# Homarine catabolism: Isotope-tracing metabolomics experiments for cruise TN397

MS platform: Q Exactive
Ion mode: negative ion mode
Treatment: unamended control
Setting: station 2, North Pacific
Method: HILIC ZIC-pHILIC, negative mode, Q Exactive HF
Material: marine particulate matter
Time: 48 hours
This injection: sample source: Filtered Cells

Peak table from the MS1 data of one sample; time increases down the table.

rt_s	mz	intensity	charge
731	191.057	4.7e4	-
732	108.019	1.8e5	-
732	194.997	1.2e5	-
732	61.004	9.0e4	-
732	184.062	7.9e4	-
732	165.040	4.8e4	-
734	181.014	1.4e5	-
734	213.074	1.1e5	-
734	115.029	5.8e4	-
734	93.028	5.3e4	-
735	217.083	1.2e5	-
735	210.059	8.5e4	-
735	91.039	5.9e4	-
735	93.020	5.3e4	-
735	486.078	4.5e4	-
736	171.067	3.8e5	-
736	90.009	2.9e5	-
736	208.934	1.8e5	-
736	111.019	1.7e5	-
736	177.078	1.7e5	-
736	172.062	1.4e5	-
736	127.050	1.1e5	-
736	210.078	6.4e4	-
736	174.078	6.3e4	-
736	78.966	6.3e4	-
736	179.057	5.5e4	-
737	122.035	3.5e5	-
737	61.004	8.5e4	-
737	339.025	8.2e4	-
738	228.070	6.3e4	-
738	93.000	6.3e4	-
739	152.970	6.4e4	-
739	170.996	5.2e4	-
740	174.954	4.5e4	-
741	61.017	3.0e5	-
741	154.947	1.7e5	-
741	174.088	1.3e5	-
741	159.029	1.0e5	-
741	156.056	5.8e4	-
741	117.091	5.0e4	-
742	160.061	4.7e5	-
742	112.998	1.4e5	-
742	131.082	1.3e5	-
742	61.037	7.9e4	-
742	82.960	5.9e4	-
742	157.011	5.4e4	-
743	174.040	6.0e4	-
743	112.014	5.4e4	-
743	191.093	5.4e4	-
744	82.029	4.7e5	-
744	150.067	2.9e5	-
744	89.013	1.4e5	-
744	144.056	1.2e5	-
744	165.078	8.0e4	-
744	174.067	7.3e4	-
744	107.037	7.2e4	-
744	201.078	7.1e4	-
744	191.057	6.2e4	-
744	142.040	5.0e4	-
744	137.046	4.9e4	-
745	163.062	4.1e5	-
745	122.035	3.8e5	-
745	121.051	3.8e5	-
745	110.035	3.7e5	-
745	107.043	3.7e5	-
745	66.009	3.6e5	-
745	130.040	3.6e5	-
745	157.051	3.1e5	-
745	131.035	3.1e5	-
745	124.051	3.1e5	-
745	159.067	2.7e5	-
745	65.997	2.2e5	-
745	175.062	2.0e5	-
745	162.067	1.9e5	-
745	121.040	1.8e5	-
745	84.019	1.6e5	-
745	149.046	1.5e5	-
745	125.035	1.5e5	-
745	161.045	1.4e5	-
745	146.072	1.4e5	-
745	116.024	1.3e5	-
745	160.051	1.2e5	-
745	134.072	1.1e5	-
745	187.062	1.1e5	-
745	158.047	9.8e4	-
745	115.003	9.6e4	-
745	150.030	9.0e4	-
745	166.062	8.7e4	-
745	162.078	8.1e4	-
745	183.067	7.6e4	-
745	185.083	6.2e4	-
745	164.082	6.2e4	-
745	216.135	5.7e4	-
745	117.045	5.6e4	-
745	178.062	5.4e4	-
745	158.072	5.3e4	-
745	95.060	4.6e4	-
745	115.050	4.5e4	-
746	95.975	6.6e4	-
746	154.011	6.1e4	-
746	61.011	5.2e4	-
746	94.040	4.6e4	-
747	114.019	1.4e5	-
747	78.958	1.2e5	-
747	214.081	9.8e4	-
747	151.062	6.0e4	-
747	346.056	5.7e4	-
747	61.001	4.8e5	-
747	88.039	4.5e5	-
747	230.001	5.7e4	-
747	187.987	5.0e4	-
748	172.957	5.7e5	-
748	131.035	2.2e5	-
748	172.010	2.0e5	-
748	182.058	1.4e5	-
748	244.059	1.4e5	-
748	202.073	1.1e5	-
748	173.957	9.4e4	-
748	200.094	7.3e4	-
749	210.932	8.3e4	-
749	135.970	6.4e4	-
749	187.024	4.9e4	-
750	61.004	6.6e4	-
750	78.966	4.6e4	-
751	100.985	1.1e5	-
751	112.985	5.1e4	-
752	273.039	6.5e4	-
753	113.023	5.2e4	-
753	143.071	4.7e4	-
753	98.973	4.5e4	-
754	61.027	6.7e4	-
754	300.049	4.4e4	-
755	214.080	7.7e4	-
756	131.036	3.3e5	-
756	122.035	2.8e5	-
756	108.056	9.3e4	-
756	119.060	9.2e4	-
756	200.094	6.5e4	-
759	61.037	5.1e4	-
759	61.027	9.4e4	-
759	306.050	7.9e4	-
762	174.040	6.1e4	-
762	142.040	5.3e4	-
763	122.035	3.0e5	-
763	84.019	1.2e5	-
763	150.030	6.2e4	-
763	151.062	6.0e4	-
764	76.987	5.4e5	-
764	66.009	3.7e5	-
764	76.003	1.4e5	-
764	101.035	6.9e4	-
764	179.057	6.1e4	-
764	115.014	5.0e4	-
764	151.051	4.5e4	-
766	193.072	8.7e4	-
766	134.046	6.7e4	-
767	165.019	9.1e4	-
767	214.081	8.1e4	-
767	107.037	6.2e4	-
767	199.170	4.9e4	-
767	191.975	4.6e4	-
767	151.039	4.5e4	-
770	129.018	1.0e5	-
770	61.004	6.1e4	-
770	95.975	4.6e4	-
771	162.078	5.1e4	-
772	147.029	4.9e5	-
772	165.078	7.7e4	-
772	198.053	4.9e4	-
772	183.067	4.7e4	-
773	122.035	3.2e5	-
773	76.987	2.4e5	-
773	144.056	1.4e5	-
773	146.055	6.6e4	-
773	185.083	6.5e4	-
773	174.067	6.4e4	-
773	156.056	5.9e4	-
773	191.057	5.7e4	-
773	191.093	5.7e4	-
773	115.029	5.4e4	-
773	203.094	4.7e4	-
773	316.046	6.3e4	-
774	107.049	6.2e4	-
775	93.033	3.7e5	-
775	99.008	7.8e4	-
776	606.075	9.8e4	-
776	341.109	7.5e4	-
777	300.049	4.6e4	-
778	61.004	5.8e4	-
779	122.035	2.5e5	-
779	61.027	9.5e4	-
781	167.997	3.0e5	-
781	323.029	2.0e5	-
781	61.115	2.0e5	-
781	275.125	1.6e5	-
782	61.017	4.8e5	-
783	135.944	3.5e5	-
784	101.023	4.1e5	-
784	135.030	7.1e4	-
784	112.985	4.4e4	-
785	103.039	5.4e4	-
786	76.987	1.7e5	-
786	276.989	7.2e4	-
786	84.027	7.0e4	-
787	159.029	7.9e4	-
787	98.973	5.7e4	-
787	94.956	4.5e4	-
788	415.146	1.9e5	1
789	177.040	3.0e5	-
789	61.998	8.2e4	-
790	61.001	2.8e5	-
790	157.011	4.9e4	-
791	137.940	1.4e5	-
793	199.170	5.0e4	-
794	115.029	5.4e4	-
794	183.067	5.3e4	-
794	151.051	5.0e4	-
795	122.035	3.2e5	-
795	193.072	6.2e4	-
797	156.056	5.2e4	-
797	174.078	5.1e4	-
797	178.062	4.8e4	-
798	150.030	6.9e4	-
798	169.051	5.3e4	-
798	94.040	5.0e4	-
799	88.039	5.9e4	-
800	333.060	1.1e5	-
800	109.941	4.6e4	-
800	137.046	4.5e4	-
801	89.023	1.7e5	-
801	346.056	5.1e4	-
805	176.028	9.7e4	-
805	214.080	7.8e4	-
805	113.023	6.7e4	-
806	92.024	5.7e5	-
806	132.983	4.1e5	-
806	122.035	2.2e5	-
806	91.039	6.3e4	-
807	322.045	8.3e4	-
807	140.011	4.7e4	-
808	347.040	5.7e4	-
809	165.019	4.7e5	1
809	229.012	4.9e4	-
809	243.018	4.4e4	-
810	228.070	5.1e4	-
810	79.029	5.0e4	-
811	61.017	5.5e5	-
811	191.093	4.7e4	-
813	103.003	3.7e5	-
813	61.998	1.0e5	-
813	94.963	5.1e4	-
813	210.079	4.6e4	-
813	154.061	4.6e4	-
813	182.012	4.5e4	-
814	134.960	1.0e5	-
814	259.023	6.2e4	-
814	156.056	5.3e4	-
814	96.984	5.1e4	-
814	185.083	4.7e4	-
815	115.003	2.7e5	-
815	228.089	5.6e4	-
815	107.037	5.4e4	-
815	151.051	4.8e4	-
817	61.037	6.1e4	-
818	76.003	2.5e5	-
818	160.062	1.0e5	-
818	79.029	7.7e4	-
822	61.002	8.8e4	-
824	115.014	5.9e4	-
825	157.011	4.6e4	-
825	145.014	4.6e4	-
825	82.029	5.5e5	-
825	76.987	3.7e5	-
825	132.019	6.5e4	-
825	146.055	6.4e4	-
825	117.020	5.9e4	-
825	96.019	5.1e4	-
825	115.050	4.7e4	-
825	156.942	4.5e4	-
826	148.051	4.1e5	-
826	107.043	3.5e5	-
826	122.035	3.4e5	-
826	133.051	3.2e5	-
826	121.051	3.1e5	-
826	150.067	3.0e5	-
826	107.024	2.9e5	-
826	147.067	2.2e5	-
826	162.067	1.8e5	-
826	177.078	1.5e5	-
826	161.046	1.2e5	-
826	173.083	1.2e5	-
826	172.062	1.2e5	-
826	61.027	1.2e5	-
826	160.051	1.1e5	-
826	140.046	1.0e5	-
826	198.078	1.0e5	-
826	98.035	9.6e4	-
826	214.081	9.1e4	-
826	166.062	7.9e4	-
826	120.019	7.4e4	-
826	162.078	6.3e4	-
826	503.163	6.1e4	-
826	174.078	5.9e4	-
826	193.073	5.7e4	-
826	225.089	5.3e4	-
826	117.045	4.9e4	-
826	115.029	4.8e4	-
826	94.040	4.8e4	-
826	191.057	4.6e4	-
827	118.040	3.3e5	-
827	200.094	5.4e4	-
827	135.019	5.1e4	-
827	228.070	4.8e4	-
827	178.062	4.5e4	-
830	289.034	2.6e5	-
830	192.972	7.5e4	-
835	164.046	7.7e4	-
835	219.036	6.4e4	-
836	134.981	1.4e5	-
837	179.056	3.4e5	-
837	241.012	1.6e5	-
837	178.062	5.7e4	-
837	115.075	3.3e5	-
837	116.939	1.0e5	-
837	196.063	4.8e4	-
838	132.983	4.7e5	-
838	61.017	3.7e5	-
838	148.961	2.6e5	-
838	92.032	7.5e4	-
838	228.089	5.4e4	-
838	211.912	4.4e4	-
839	92.024	5.4e5	-
839	190.974	1.6e5	-
839	185.083	6.6e4	-
839	117.020	6.3e4	-
839	158.072	6.0e4	-
839	188.057	4.6e4	-
840	183.067	7.8e4	-
840	94.963	5.5e4	-
840	115.029	5.4e4	-
841	140.965	9.6e4	-
842	61.005	6.1e4	-
843	61.998	1.0e5	-
844	76.990	3.3e5	-
844	191.975	7.9e4	-
845	113.035	1.3e5	-
845	112.014	4.7e4	-
849	133.984	1.4e5	-
850	122.035	3.4e5	-
850	92.024	5.6e5	-
850	107.037	6.3e4	-
851	133.013	1.3e5	-
851	82.960	5.4e4	-
853	93.033	4.4e5	-
853	143.035	4.4e4	-
854	90.009	3.4e5	-
854	76.987	2.7e5	-
854	201.078	7.8e4	-
854	225.089	5.7e4	-
855	122.035	3.8e5	-
855	191.057	5.0e4	-
855	97.972	4.6e4	-
857	61.027	9.4e4	-
857	362.051	6.2e4	-
858	259.023	1.0e5	-
858	172.976	7.8e4	-
858	200.986	6.3e4	-
858	205.035	4.9e4	-
858	169.051	4.5e4	-
858	165.041	4.4e4	-
860	129.055	6.4e4	-
860	214.078	6.0e4	-
861	168.981	2.9e5	-
861	116.928	1.7e5	-
862	107.049	4.7e4	-
862	150.030	6.6e4	-
862	178.062	4.8e4	-
862	115.014	4.8e4	-
862	174.078	4.6e4	-
863	117.020	8.1e4	-
863	115.029	5.3e4	-
863	204.089	5.0e4	-
863	151.051	4.7e4	-
864	61.037	7.4e4	-
865	223.046	1.4e5	-
865	162.078	5.3e4	-
866	122.035	3.3e5	-
867	117.045	5.0e4	-
869	76.990	3.2e5	-
869	206.952	9.7e4	-
869	665.216	5.7e4	-
870	75.993	3.1e5	-
871	100.003	7.4e4	-
871	151.039	6.1e4	-
874	134.035	5.5e5	-
874	111.055	5.2e5	-
874	95.024	5.1e5	-
874	97.040	4.6e5	-
874	86.024	4.4e5	-
874	124.051	4.4e5	-
